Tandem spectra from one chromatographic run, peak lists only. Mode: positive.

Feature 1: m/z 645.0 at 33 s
347.8/515,
359.3/257,
386.8/378,
397.8/454,
439.0/393,
454.9/303,
455.8/621,
474.7/288,
493.2/393,
500.5/288,
510.4/288,
525.3/318,
525.8/242,
535.7/303,
536.1/242,
539.7/348,
540.7/272,
553.1/288,
560.9/257,
565.3/363,
579.9/272,
592.7/272,
614.9/635,
645.0/999

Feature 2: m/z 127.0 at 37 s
85.0/986,
103.0/134,
109.0/56,
121.0/67,
127.0/96,
127.0/999

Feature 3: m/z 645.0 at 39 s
214.9/214,
275.2/223,
308.7/294,
319.0/187,
319.8/268,
358.0/214,
359.2/187,
361.1/205,
366.9/303,
367.8/170,
372.5/214,
392.5/187,
402.4/205,
413.8/214,
431.3/276,
443.2/161,
484.3/303,
489.3/339,
490.9/178,
495.5/241,
504.8/259,
513.3/276,
545.0/205,
551.9/268,
552.6/196,
570.8/205,
641.4/187,
645.0/999

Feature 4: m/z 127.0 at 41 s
81.0/80,
83.1/87,
84.0/71,
85.0/653,
87.0/60,
99.5/78,
103.0/389,
112.0/75,
117.5/69,
118.0/55,
121.0/120,
122.0/89,
123.5/64,
124.0/58,
127.0/999

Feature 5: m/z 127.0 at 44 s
84.0/78,
85.0/603,
102.9/54,
103.0/230,
109.1/46,
112.0/57,
115.0/52,
121.0/113,
127.0/38,
127.0/999,
127.1/98,
127.1/40

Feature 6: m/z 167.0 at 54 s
85.0/999,
103.0/164,
107.1/100,
116.5/119,
117.1/67,
120.1/87,
121.0/135,
124.1/106,
126.0/270,
127.0/55,
139.0/138,
144.0/370,
149.0/90,
151.0/112,
162.0/87,
167.1/67

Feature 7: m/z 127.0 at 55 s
82.1/52,
85.0/999,
103.0/172,
112.5/53,
115.9/42,
121.0/44,
125.5/107,
127.0/97,
127.0/613

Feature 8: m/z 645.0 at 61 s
337.2/488,
340.9/666,
343.5/577,
348.8/511,
348.9/666,
349.9/577,
382.5/732,
407.0/466,
410.8/488,
424.8/621,
429.8/910,
441.9/555,
467.3/555,
479.8/666,
479.8/732,
484.8/866,
508.9/621,
528.2/732,
529.0/466,
539.8/466,
544.5/666,
561.8/666,
565.3/710,
572.0/532,
575.0/466,
611.7/666,
622.1/555,
645.0/999

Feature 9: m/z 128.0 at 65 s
83.0/188,
85.0/753,
101.5/341,
115.0/200,
115.5/329,
128.0/447,
128.1/999,
128.1/212

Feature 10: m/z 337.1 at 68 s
181.9/56,
190.0/52,
203.0/66,
212.9/60,
233.9/36,
236.6/58,
240.9/42,
250.9/40,
260.9/72,
284.3/34,
286.8/40,
288.3/44,
299.0/70,
303.1/42,
310.4/52,
317.6/60,
323.5/44,
327.1/48,
330.9/40,
331.2/44,
336.8/60,
337.1/118,
337.1/999

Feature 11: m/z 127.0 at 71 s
80.0/52,
81.0/41,
82.1/59,
84.0/77,
85.0/999,
87.0/63,
103.0/111,
117.0/63,
121.0/159,
123.5/43,
127.0/59,
127.0/854

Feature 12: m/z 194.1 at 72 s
127.0/56,
135.0/194,
170.9/88,
171.0/169,
174.2/53,
182.5/85,
184.5/88,
189.0/56,
194.1/999

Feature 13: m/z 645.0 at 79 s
141.0/296,
247.1/216,
278.9/152,
305.8/176,
331.4/160,
334.9/200,
369.9/208,
370.0/224,
394.8/152,
397.8/232,
420.4/360,
445.9/272,
451.9/208,
456.9/288,
457.5/184,
462.0/184,
468.9/272,
470.3/192,
480.8/168,
492.8/160,
521.6/256,
529.1/184,
537.0/184,
538.4/272,
570.3/312,
604.2/168,
641.5/184,
645.0/999

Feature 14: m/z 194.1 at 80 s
88.3/118,
133.0/70,
133.9/67,
135.0/64,
135.0/351,
136.0/77,
153.0/80,
156.5/121,
157.0/64,
170.9/64,
171.0/99,
180.6/80,
181.5/86,
181.6/80,
184.0/121,
189.0/80,
194.1/999

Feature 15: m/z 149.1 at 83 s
85.0/856,
99.0/856,
105.0/449,
105.0/836,
106.5/428,
119.0/469,
122.0/510,
125.0/387,
125.5/836,
130.5/877,
132.1/449,
149.0/612,
149.1/999,
149.1/326

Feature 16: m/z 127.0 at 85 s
85.0/999,
85.1/41,
86.0/41,
99.0/67,
103.0/231,
112.5/72,
121.0/85,
127.0/881,
127.4/54

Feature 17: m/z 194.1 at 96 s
98.0/91,
134.9/91,
135.0/207,
151.5/106,
153.0/54,
167.0/78,
172.5/80,
183.0/85,
187.0/93,
191.0/41,
194.1/999

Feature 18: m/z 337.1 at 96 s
207.1/33,
212.0/33,
217.8/27,
219.0/36,
220.2/38,
246.2/36,
253.9/46,
258.8/29,
259.9/34,
271.0/51,
272.5/57,
282.9/39,
284.4/62,
286.4/38,
296.2/76,
298.0/48,
298.9/41,
302.9/39,
310.0/45,
335.2/41,
337.0/31,
337.1/999

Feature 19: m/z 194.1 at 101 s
89.1/71,
100.0/104,
107.0/59,
116.0/51,
131.9/48,
135.0/131,
135.0/205,
149.0/134,
153.0/137,
168.6/98,
169.9/51,
170.4/137,
171.0/110,
171.0/101,
182.5/65,
182.9/68,
184.2/48,
194.1/89,
194.1/999,
194.2/71

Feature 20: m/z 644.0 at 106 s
177.0/68,
337.1/62,
338.8/62,
376.4/52,
415.8/59,
422.9/55,
443.2/74,
460.8/83,
463.0/65,
469.9/55,
478.2/52,
520.0/77,
522.7/96,
527.8/111,
530.8/133,
535.8/83,
550.3/71,
550.5/68,
558.5/86,
567.2/114,
586.8/62,
587.1/99,
596.9/80,
622.0/55,
641.5/136,
643.9/102,
644.0/999,
644.1/74

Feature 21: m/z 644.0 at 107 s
250.9/78,
289.1/132,
344.8/95,
379.8/64,
404.9/61,
430.9/75,
440.9/64,
451.5/95,
456.0/61,
467.2/81,
475.3/149,
480.5/54,
487.2/108,
489.9/71,
509.9/71,
514.9/61,
515.4/68,
552.4/102,
554.9/68,
557.3/68,
558.1/68,
577.2/95,
590.5/119,
598.9/75,
622.9/81,
643.9/78,
644.0/999

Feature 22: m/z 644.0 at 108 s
306.9/63,
330.9/71,
344.4/69,
359.0/95,
388.9/66,
392.4/106,
410.4/71,
473.8/69,
514.8/63,
522.1/85,
525.3/61,
530.8/63,
541.0/71,
543.5/61,
544.8/66,
547.9/66,
551.8/69,
554.5/92,
573.8/63,
574.3/69,
579.1/69,
583.0/100,
592.9/87,
609.0/69,
609.3/74,
610.4/79,
642.3/63,
644.0/999

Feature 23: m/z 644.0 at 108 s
249.0/37,
329.2/46,
341.2/67,
346.1/61,
381.0/50,
383.9/69,
391.5/43,
402.9/61,
406.9/59,
428.1/59,
429.5/39,
442.8/59,
483.0/46,
486.0/37,
524.9/50,
525.8/65,
530.9/39,
539.2/56,
545.3/41,
568.3/37,
582.0/46,
584.4/48,
608.8/41,
640.3/43,
641.0/76,
643.8/65,
643.9/119,
644.0/999

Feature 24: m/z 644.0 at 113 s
172.1/105,
313.8/111,
317.2/96,
337.8/99,
357.4/86,
386.5/68,
389.9/83,
405.0/102,
423.5/92,
427.3/71,
434.7/68,
444.8/86,
459.0/92,
462.9/86,
472.2/108,
479.9/65,
504.4/102,
508.4/83,
534.2/96,
557.0/68,
562.7/105,
566.6/163,
579.4/117,
585.9/65,
592.4/59,
626.2/92,
640.9/62,
644.0/999

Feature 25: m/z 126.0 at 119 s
85.0/999,
86.0/45,
99.0/49,
103.0/134,
109.0/49,
117.0/54,
126.0/47

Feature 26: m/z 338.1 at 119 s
153.0/174,
165.0/210,
231.0/232,
247.1/152,
254.9/116,
257.9/152,
265.4/174,
267.0/232,
267.1/203,
269.9/181,
278.9/217,
289.4/188,
298.9/203,
299.2/116,
308.9/376,
319.0/152,
338.1/999

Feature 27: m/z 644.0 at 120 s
221.0/74,
222.9/77,
273.0/84,
339.2/80,
353.1/77,
357.0/80,
388.9/67,
394.7/60,
403.4/101,
405.7/87,
419.0/67,
437.0/64,
442.0/77,
457.1/97,
459.3/121,
461.9/104,
512.4/80,
519.9/114,
530.4/80,
538.2/111,
542.9/131,
544.8/80,
555.9/94,
567.3/111,
574.7/87,
602.0/64,
623.3/67,
644.0/999

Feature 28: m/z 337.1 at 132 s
177.0/82,
190.9/49,
191.0/116,
195.1/122,
198.6/61,
200.9/79,
207.1/79,
208.6/107,
214.9/70,
215.0/122,
215.1/110,
217.2/104,
244.0/116,
253.6/116,
265.0/58,
269.9/52,
281.5/107,
300.9/67,
309.9/58,
312.0/55,
312.2/70,
313.9/140,
323.0/140,
334.8/64,
335.0/92,
335.1/79,
337.1/999,
337.2/79

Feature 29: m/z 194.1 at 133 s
135.0/110,
136.9/60,
138.5/87,
143.0/42,
147.0/79,
155.0/68,
170.5/110,
172.0/60,
177.0/47,
179.0/55,
182.0/68,
194.1/999

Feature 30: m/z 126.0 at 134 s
85.0/999,
86.0/53,
102.9/95,
103.0/79,
108.0/115,
112.0/85,
112.5/105,
116.5/118,
123.6/89,
126.1/204,
126.1/108

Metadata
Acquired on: impact
Sample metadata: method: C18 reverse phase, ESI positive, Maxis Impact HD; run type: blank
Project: Malawi Legume Study
Tags: Stool, metabolomics
Repository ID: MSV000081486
